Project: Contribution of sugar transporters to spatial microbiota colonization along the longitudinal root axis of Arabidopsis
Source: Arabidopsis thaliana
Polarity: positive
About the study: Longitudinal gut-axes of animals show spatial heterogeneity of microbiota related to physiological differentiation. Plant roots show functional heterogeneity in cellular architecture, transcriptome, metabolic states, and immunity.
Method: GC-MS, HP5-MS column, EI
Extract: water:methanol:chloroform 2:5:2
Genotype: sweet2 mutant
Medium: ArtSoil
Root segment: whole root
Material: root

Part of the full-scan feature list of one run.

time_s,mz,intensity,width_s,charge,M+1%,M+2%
486,270.1,9.7e3,1,1,20,9
486,243.0,5.1e3,1,1,24,12
486,135.0,4.1e3,2,-,-,-
486,225.0,3.0e3,2,-,-,-
486,194.9,2.3e3,2,-,-,-
486,136.9,1.7e3,1,1,18,-
487,111.0,2.1e3,2,-,-,-
489,180.0,5.2e3,1,1,15,-
489,110.0,4.5e3,2,-,-,-
489,379.1,3.9e3,1,1,20,-
489,322.0,2.4e3,1,1,16,-
490,207.0,9.2e3,2,1,22,12
490,265.0,7.2e3,1,1,31,26
490,249.0,3.5e3,2,-,-,-
490,150.0,2.0e3,2,-,-,-
490,146.1,8.6e3,1,-,-,-
490,74.1,6.9e3,2,-,-,-
490,87.0,5.4e3,2,-,-,-
490,186.1,4.2e3,2,-,-,-
490,132.0,4.1e3,2,-,-,-
490,135.0,3.2e3,2,-,-,-
490,204.0,2.7e3,2,-,-,-
490,157.0,2.1e3,1,-,-,-
490,100.9,2.1e3,2,-,-,-
490,155.0,2.0e3,3,-,-,-
490,114.0,1.8e3,2,-,-,-
490,65.1,1.6e3,2,-,-,-
490,99.0,1.3e4,2,-,-,-
490,100.0,5.3e3,2,-,-,-
490,64.0,2.4e3,2,-,-,-
491,174.1,1.4e4,1,-,-,-
491,86.0,2.2e3,4,-,-,-
492,96.0,2.4e3,2,-,-,-
492,209.0,2.1e3,2,-,-,-
493,221.0,2.1e3,2,-,-,-
495,144.0,1.9e3,1,-,-,-
495,248.0,5.1e3,2,1,21,11
496,88.0,3.5e3,2,-,-,-
496,103.0,1.1e4,2,1,14,-
496,106.0,9.3e3,2,-,-,-
